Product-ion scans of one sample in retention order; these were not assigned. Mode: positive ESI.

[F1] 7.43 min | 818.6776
+++, 50-100% | 760.5829, 759.5264
++, 15-50% | 635.5359, 184.0730
+, 0-15% | 758.4987, 633.5772, 613.5528

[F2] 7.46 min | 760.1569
+++, 50-100% | 184.0731
+, 0-15% | 742.6343, 185.0761, 125.0006

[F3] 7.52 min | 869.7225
+++, 50-100% | 811.6676
+, 0-15% | 869.7191, 810.5768, 786.5972, 184.0726

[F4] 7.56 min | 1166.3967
+++, 50-100% | 1166.3835
++, 15-50% | 810.6019, 789.6235, 788.6226, 786.5975, 784.5728, 783.6428, 762.6024, 760.6637
+, 0-15% | 835.6028, 785.5621, 781.6237, 763.6036, 760.5745, 759.6617, 759.6368, 506.3696, 184.0686

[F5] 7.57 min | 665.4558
+++, 50-100% | 609.3952, 553.3336, 497.2755
++, 15-50% | 552.3330, 496.2702, 440.2067
+, 0-15% | 608.4290, 608.3922, 607.3873, 551.3293, 495.2654, 441.2074, 439.2009, 385.1579, 384.1482, 328.0842

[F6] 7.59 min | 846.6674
+++, 50-100% | 788.6154
++, 15-50% | 846.6581
+, 0-15% | 661.6108, 184.0734

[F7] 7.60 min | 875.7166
+++, 50-100% | 788.6162
+, 0-15% | 817.6349, 184.0727

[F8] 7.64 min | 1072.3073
+++, 50-100% | 1072.3068
+, 0-15% | 1037.2727, 1021.2418, 664.4638, 577.1226, 519.1404, 503.1054, 445.1213, 429.0893, 415.0258, 371.1020, 355.0693, 341.0178, 297.0821, 281.0497, 267.0013, 223.0642, 221.0871

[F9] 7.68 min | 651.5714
+++, 50-100% | 634.5111, 633.5903, 601.5074, 534.5253, 490.3961, 462.3604, 261.2210
++, 15-50% | 615.5909, 615.5577, 574.5003, 440.3820, 356.2804, 337.2699, 59.0669
+, 0-15% | 534.5403, 408.3266, 355.2699, 59.0599

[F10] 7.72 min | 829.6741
+++, 50-100% | 829.6778
+, 0-15% | 822.6511, 811.6686, 810.5936, 786.5407, 771.6138, 770.5968, 770.5150, 770.4753, 769.5206, 730.5764, 667.6427, 666.6140, 649.6342, 648.6124, 310.2887, 184.0729

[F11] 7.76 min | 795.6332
+++, 50-100% | 795.6297
++, 15-50% | 736.5577
+, 0-15% | 612.5671, 184.0720

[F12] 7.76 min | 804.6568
+++, 50-100% | 420.3236, 385.2729
++, 15-50% | 663.5695
+, 0-15% | 795.6218, 794.6151, 786.6025, 786.5757, 761.5413, 746.5988, 745.4819, 641.5862, 621.4920, 508.2812, 414.2728, 413.2619, 335.3326, 322.3462, 184.0727

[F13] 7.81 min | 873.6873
+++, 50-100% | 815.6333
++, 15-50% | 786.6002, 184.0728
+, 0-15% | 814.6270, 800.6705, 688.6358, 185.0762

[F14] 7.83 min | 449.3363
+++, 50-100% | 449.3357, 59.0638
++, 15-50% | 419.3141
+, 0-15% | 419.8164, 410.3090, 404.3214, 162.9427

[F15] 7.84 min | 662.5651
+++, 50-100% | 662.5712, 645.5447, 627.5314, 339.2892
++, 15-50% | 363.2901
+, 0-15% | 644.5948, 389.3055, 367.3145, 365.3048, 337.2734, 335.2697, 315.2726, 313.2737, 289.2620, 271.2479, 271.2366, 262.2541, 177.1634

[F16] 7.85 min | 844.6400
+++, 50-100% | 786.5977
+, 0-15% | 788.6046, 785.5447, 784.5742, 661.5496, 659.5917, 184.0728

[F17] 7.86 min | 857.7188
+++, 50-100% | 799.6634
++, 15-50% | 857.7133, 184.0732
+, 0-15% | 813.6862, 798.6266, 797.6306, 774.5463, 770.6094, 758.5692, 472.3628, 386.2829, 385.2765

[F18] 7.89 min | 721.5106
+++, 50-100% | 721.5084, 580.5386
++, 15-50% | 184.0727
+, 0-15% | 719.2047, 704.5296, 616.1807, 606.5665, 606.5399, 579.5298, 327.2885, 185.0872, 185.0759, 184.2241, 184.1035, 59.0645

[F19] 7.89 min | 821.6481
+++, 50-100% | 821.6440
++, 15-50% | 763.5948
+, 0-15% | 762.5764, 638.5819, 185.0739, 184.0727

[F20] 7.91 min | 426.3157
+++, 50-100% | 426.3191
++, 15-50% | 417.3104
+, 0-15% | 416.1833, 411.3194, 321.2010, 294.1921, 264.2683, 241.1449, 240.0320, 222.0181, 184.0731, 162.9454, 136.9301, 118.9205, 100.1151, 93.0692, 86.0993, 55.0572

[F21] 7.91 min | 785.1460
+++, 50-100% | 766.6510, 184.0714
++, 15-50% | 767.6642, 605.6095, 604.6015, 586.5903, 264.2704, 236.2365
+, 0-15% | 782.5746, 767.6890, 760.5773, 756.5556, 725.5042, 622.6014, 607.5601, 587.5850, 309.2772, 185.0765

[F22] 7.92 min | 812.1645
+++, 50-100% | 810.6476, 809.6455, 788.6718, 787.6714, 184.0723
++, 15-50% | 812.1577, 776.5894, 751.5801, 750.5755
+, 0-15% | 788.6231, 777.5955, 752.5885, 653.6051, 652.6040, 627.5926, 626.5889, 626.5687, 185.0756

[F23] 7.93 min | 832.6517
+++, 50-100% | 832.6549
++, 15-50% | 774.6351
+, 0-15% | 803.1187, 797.6619, 792.5596, 788.6712, 788.6163, 773.5042, 691.5979, 649.5279, 649.5079, 630.6113, 612.6123, 517.8533, 472.3573, 387.2887, 361.2718, 184.0729

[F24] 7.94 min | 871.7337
+++, 50-100% | 813.6828
++, 15-50% | 871.7334, 184.0731
+, 0-15% | 811.6528

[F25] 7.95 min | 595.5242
+++, 50-100% | 577.5749
++, 15-50% | 265.2729, 264.2682
+, 0-15% | 595.5269, 559.5670, 547.5596, 339.2888, 313.2735, 283.2834, 282.2736, 255.2467, 254.2470, 253.2773, 252.2659, 237.2391, 236.2380

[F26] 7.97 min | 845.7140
+++, 50-100% | 787.6660
++, 15-50% | 845.7173, 184.0731
+, 0-15% | 787.5916

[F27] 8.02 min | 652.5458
+++, 50-100% | 652.5463
++, 15-50% | 379.2832, 355.2841
+, 0-15% | 575.5027, 547.4710, 519.4390, 491.4074, 465.3983, 463.3769, 435.3463, 411.3477, 407.3164, 381.2993, 353.2666, 311.2931, 263.2369, 239.2380, 59.0631

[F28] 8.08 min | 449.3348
+++, 50-100% | 449.3350, 59.0628
+, 0-15% | 428.8298, 419.3284, 419.3154, 418.8300, 414.2786, 59.0863

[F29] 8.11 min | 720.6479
+++, 50-100% | 579.5323
++, 15-50% | 603.5830, 184.0728, 100.1133
+, 0-15% | 685.6895, 660.4979, 629.6046, 621.5988, 616.1643, 605.5420, 391.2814, 369.3553, 313.1463, 296.3019, 262.2478, 59.0631

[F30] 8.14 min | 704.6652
+++, 50-100% | 704.6601
++, 15-50% | 184.0736
+, 0-15% | 686.5570, 628.6195, 628.6001, 407.3218, 370.3582, 340.2937, 265.2600, 262.2549, 185.0789, 109.1101, 59.0689, 59.0622

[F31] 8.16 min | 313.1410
+++, 50-100% | 149.0228, 91.0554
++, 15-50% | 205.0904
+, 0-15% | 271.9316, 239.0770, 213.0813, 205.0796, 143.0930, 128.0391, 110.0572, 100.1128, 59.0677

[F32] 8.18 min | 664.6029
+++, 50-100% | 646.6155, 629.5480
++, 15-50% | 647.5568, 628.6047, 365.3030, 363.2903, 341.3052, 339.2916, 264.2682
+, 0-15% | 616.6021, 608.3763, 496.2787, 367.3241, 337.2762, 289.2543, 282.2781, 271.2422, 252.2696

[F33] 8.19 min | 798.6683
+++, 50-100% | 780.6669, 184.0731
++, 15-50% | 618.6196, 600.6050, 391.2852, 264.2694
+, 0-15% | 788.6306, 787.6610, 787.6470, 785.5795, 783.5850, 763.6194, 636.6365, 602.6157, 465.3528, 439.3356, 279.1576, 149.0231

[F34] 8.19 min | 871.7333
+++, 50-100% | 813.6837
++, 15-50% | 871.7263
+, 0-15% | 823.6875, 812.5573, 811.6597, 811.0938, 784.5907, 184.0725

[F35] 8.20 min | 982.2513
+++, 50-100% | 982.2579
++, 15-50% | 371.1011, 355.0709
+, 0-15% | 519.1261, 503.1158, 445.1216, 429.0884, 415.0389, 341.0192, 297.0797, 282.2831, 281.0536, 266.9935

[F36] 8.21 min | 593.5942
+++, 50-100% | 593.5942
++, 15-50% | 310.3089, 309.3273
+, 0-15% | 576.5192, 427.3210, 426.3198, 369.3408, 338.3340, 327.3358, 282.2775, 225.1007

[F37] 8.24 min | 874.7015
+++, 50-100% | 816.6521, 184.0730
++, 15-50% | 787.6649, 787.6024
+, 0-15% | 815.6956, 815.5819, 801.6793, 786.5927, 689.6469

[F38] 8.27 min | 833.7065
+++, 50-100% | 833.7023
++, 15-50% | 184.0725
+, 0-15% | 798.6667, 775.6591, 775.6294, 774.5702, 774.5131, 760.5889, 692.5989, 691.6022, 650.5806, 650.5176, 598.4810, 449.3591, 448.3566, 386.2780, 385.2724, 185.0795

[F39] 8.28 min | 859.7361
+++, 50-100% | 801.6829
++, 15-50% | 184.0722
+, 0-15% | 823.6537, 786.5934, 764.5773, 764.5011, 718.6191, 475.3840, 475.3644, 386.2754, 385.2740

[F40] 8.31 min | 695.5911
+++, 50-100% | 695.5880
++, 15-50% | 580.5349, 59.0634
+, 0-15% | 678.5167, 579.5260, 407.2565, 254.2572

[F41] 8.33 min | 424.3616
+++, 50-100% | 424.3626, 239.1496
++, 15-50% | 407.3376, 133.0874
+, 0-15% | 407.2857, 407.1960, 389.3238, 325.2863, 195.1243, 177.1234, 177.1078, 151.0920, 89.0609, 88.1118

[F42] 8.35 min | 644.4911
+++, 50-100% | 644.4922
++, 15-50% | 459.2784
+, 0-15% | 627.4753, 627.4460, 626.5901, 609.5591, 603.5473, 525.2247, 415.2429, 371.2256, 327.2010, 221.1395, 177.1138, 133.0839, 89.0790, 89.0625, 59.0637

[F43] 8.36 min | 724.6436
+++, 50-100% | 724.6400
++, 15-50% | 88.1132
+, 0-15% | 707.6056, 707.5128, 583.4944, 521.4507, 493.4357, 493.4121, 484.2720, 465.3917, 465.3833, 439.3660, 364.2608, 361.2796, 313.2617, 165.0932, 88.0772, 59.0622

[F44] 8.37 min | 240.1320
+++, 50-100% | 240.1332, 127.0883
++, 15-50% | 223.1232, 85.0418
+, 0-15% | 207.0355, 198.1613, 198.1276, 195.1259, 194.1653, 180.9763, 164.0803, 158.0107, 157.9736, 155.1203, 153.1062, 149.0248, 111.0425, 84.0826

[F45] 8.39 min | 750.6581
+++, 50-100% | 750.6573
++, 15-50% | 88.1134
+, 0-15% | 651.6416, 650.6191, 648.6396, 633.6276, 632.6252, 631.6146, 630.6149, 612.6019, 519.4401, 491.4040, 265.2730, 184.0761, 102.1279, 88.0763

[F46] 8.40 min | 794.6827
+++, 50-100% | 794.6818
++, 15-50% | 184.0750
+, 0-15% | 759.6566, 741.6287, 735.5499, 735.5158, 614.6490, 605.5471, 604.5176, 577.5167, 503.4063, 495.3961, 494.3888, 493.3858, 477.3913, 264.2698, 173.0806, 132.1382

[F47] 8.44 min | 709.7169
+++, 50-100% | 709.7115
++, 15-50% | 604.5998, 88.1136
+, 0-15% | 650.6426, 632.6196, 631.6262, 630.6354, 630.6039, 622.6183, 586.6123, 586.5854, 574.6029, 340.3640, 282.2765, 265.2680, 264.2691, 236.2349, 59.0635

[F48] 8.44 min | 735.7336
+++, 50-100% | 735.7307
++, 15-50% | 630.6143, 88.1133
+, 0-15% | 648.6251, 617.1666, 612.6107, 419.2938, 282.2811, 264.2677, 252.2708, 184.0723

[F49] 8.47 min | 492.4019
+++, 50-100% | 492.4001, 363.1707, 102.1288
++, 15-50% | 475.3042, 475.2885, 419.2329
+, 0-15% | 325.2209, 307.1102, 251.0528, 251.0388, 175.1096, 149.0240, 101.1179, 101.1069, 100.1147, 84.0841, 60.0869, 59.0607

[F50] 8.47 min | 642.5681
+++, 50-100% | 607.5592
++, 15-50% | 369.3354, 313.2747
+, 0-15% | 625.5669, 606.5549, 481.4276, 453.3957, 439.3809, 425.3595, 397.3331, 383.3139, 369.2976, 355.2844, 343.3102, 342.3063, 341.2977, 340.2884, 339.2905

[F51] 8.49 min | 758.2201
+++, 50-100% | 758.2203
++, 15-50% | 281.0509
+, 0-15% | 741.1905, 503.1067, 475.0012, 429.0877, 415.0374, 355.0703, 341.0175, 326.9651, 295.1023, 267.0006, 221.0838, 207.0320, 184.0728, 147.0649

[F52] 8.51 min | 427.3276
+++, 50-100% | 427.3282
++, 15-50% | 418.3212
+, 0-15% | 416.9893, 410.3925, 406.3266, 315.2485, 295.1917, 264.2646, 222.0163, 184.0729, 165.0933, 162.9460, 88.1112, 86.0991, 79.0567

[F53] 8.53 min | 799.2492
+++, 50-100% | 799.2460, 760.5938, 184.0741
++, 15-50% | 782.6068, 782.5634, 778.6219, 758.5782
+, 0-15% | 782.5318, 781.6575, 781.6042, 781.5746, 780.6339, 760.5388, 759.5562, 654.6381, 599.4957, 125.0011, 59.0670

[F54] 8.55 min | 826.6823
+++, 50-100% | 826.6727, 815.6982
++, 15-50% | 808.6991, 778.6069, 184.0729
+, 0-15% | 816.7031, 814.7026, 797.6958, 779.6088, 767.6064, 654.6141, 646.6479, 628.6385, 264.2694

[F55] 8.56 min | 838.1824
+++, 50-100% | 779.6127, 778.6083, 654.6163
++, 15-50% | 838.1813, 655.6195

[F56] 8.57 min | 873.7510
+++, 50-100% | 815.6993
++, 15-50% | 873.7448, 184.0735
+, 0-15% | 814.5776, 786.5974

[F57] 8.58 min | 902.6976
+++, 50-100% | 902.6985
+, 0-15% | 815.6985, 629.4724, 605.4827, 184.0734

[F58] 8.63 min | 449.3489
+++, 50-100% | 59.0632
+, 0-15% | 428.8265, 428.3398, 419.3396

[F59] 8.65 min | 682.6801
+++, 50-100% | 682.6782, 619.6225, 493.4243, 465.3941
++, 15-50% | 665.4572, 439.3802, 411.3517, 383.3157
+, 0-15% | 637.6321, 619.5936, 609.4075, 521.4651, 521.4534, 437.3651, 265.2699, 264.2697, 183.1726, 59.0658

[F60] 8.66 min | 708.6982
+++, 50-100% | 708.6970
+, 0-15% | 691.6932, 691.5562, 691.4620, 673.5842, 663.6382, 645.6292, 491.4066, 466.4065, 465.3864, 464.3737, 463.3781, 439.3657, 411.3345, 387.3586, 369.3432, 88.1129, 59.0626

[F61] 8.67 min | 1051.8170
+++, 50-100% | 661.5349
++, 15-50% | 1051.8112, 413.2636
+, 0-15% | 1034.8308, 1034.8007, 837.6806, 661.6266, 660.6078, 659.6006, 627.5303, 461.3542, 310.3114

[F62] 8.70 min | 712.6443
+++, 50-100% | 712.6425
++, 15-50% | 74.0984
+, 0-15% | 695.6681, 694.6614, 676.6360, 663.5782, 653.1414, 651.6333, 625.6396, 621.6268, 619.6331, 616.1807, 579.5356, 540.4094, 462.3641, 383.3793, 369.3507, 88.1127

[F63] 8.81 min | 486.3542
+++, 50-100% | 88.1141
++, 15-50% | 427.3324
+, 0-15% | 468.3562, 451.3747, 435.8212, 435.3348, 426.8270, 385.3529, 102.1257, 59.0636, 59.0516

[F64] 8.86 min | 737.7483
+++, 50-100% | 737.7476
++, 15-50% | 632.6320, 88.1136
+, 0-15% | 702.5792, 650.6443, 638.6445, 614.6331, 614.6196, 602.6117, 282.2804, 264.2682

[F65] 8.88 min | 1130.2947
+++, 50-100% | 1130.2906
+, 0-15% | 519.1342, 503.1095, 445.1182, 429.0866, 415.0332, 371.1006, 355.0689, 341.0175, 297.0816, 281.0492, 266.9976

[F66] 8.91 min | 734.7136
+++, 50-100% | 517.4249, 439.3780
++, 15-50% | 717.6021
+, 0-15% | 699.5923, 601.5206, 573.4875, 545.4552, 519.4389, 491.4086, 489.3947, 463.3806, 437.3629, 435.3480, 317.2479, 261.2213, 257.2112, 184.0731, 183.1744

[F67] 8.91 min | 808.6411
+++, 50-100% | 748.6086
++, 15-50% | 749.5046, 625.5180, 591.4950, 535.4434, 463.3782, 184.0722
+, 0-15% | 791.6697, 791.6259, 749.6184, 593.4597, 567.4368, 563.4650, 509.4222, 495.4382, 493.4041, 487.3723, 432.3499

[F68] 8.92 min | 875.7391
+++, 50-100% | 875.7375, 788.6124
++, 15-50% | 816.5967
+, 0-15% | 851.7115, 817.7156, 815.5916, 815.5530, 802.6583, 788.6930, 787.6125, 760.5701, 750.4466, 692.6137, 690.6447, 672.6363, 185.0693, 184.0750, 59.0630

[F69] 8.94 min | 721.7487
+++, 50-100% | 721.7506
++, 15-50% | 88.1135
+, 0-15% | 704.7017, 704.6240, 703.6761, 686.7042, 686.6322, 686.6063, 634.6508, 617.1793, 616.6393, 606.5453, 580.5390, 451.2183, 370.3538, 369.3522, 339.2847, 184.0728

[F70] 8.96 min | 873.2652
+++, 50-100% | 873.2628, 786.5999
+, 0-15% | 855.7091, 843.1135, 838.6749, 837.6826, 815.7196, 815.6916, 815.6504, 785.5884, 778.5950, 758.5718, 739.5900, 739.5656, 601.5048, 574.4702, 184.0729, 59.0630

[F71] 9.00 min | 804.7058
+++, 50-100% | 804.6982
++, 15-50% | 88.1131
+, 0-15% | 787.6450, 746.6118, 745.4760, 621.4886, 601.5153, 575.5034, 573.4885, 547.4764, 545.4548, 521.4518, 519.4392, 493.4253, 414.2724, 413.2628, 185.0771, 184.0720

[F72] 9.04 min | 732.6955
+++, 50-100% | 732.6950
++, 15-50% | 184.0733
+, 0-15% | 715.5869, 715.5264, 697.6120, 674.6366, 547.3371, 547.3119, 463.3097, 373.2756, 371.3568, 370.3554, 369.3492, 193.0119, 185.0765, 133.0865, 120.9961, 88.1139

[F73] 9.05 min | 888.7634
+++, 50-100% | 888.7583, 853.7260
+, 0-15% | 871.7224, 835.7141, 815.6970, 801.6822, 787.6066, 615.4874, 601.5178, 599.5047, 597.4855, 591.4907, 589.4800, 577.5181, 575.5018, 573.4875, 571.4708, 184.0728

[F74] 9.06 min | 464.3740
+++, 50-100% | 464.3712, 74.0980
+, 0-15% | 447.1210, 434.3403, 431.0814, 429.3698, 413.8239, 405.3727, 381.1691, 343.0139, 171.1465, 171.1410, 167.0345, 149.0420, 149.0214, 147.0662, 102.1292, 88.1130

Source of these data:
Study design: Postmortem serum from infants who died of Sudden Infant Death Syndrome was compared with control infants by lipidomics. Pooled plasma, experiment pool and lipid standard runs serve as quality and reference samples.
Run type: pooled QC
Method: positive mode
Project: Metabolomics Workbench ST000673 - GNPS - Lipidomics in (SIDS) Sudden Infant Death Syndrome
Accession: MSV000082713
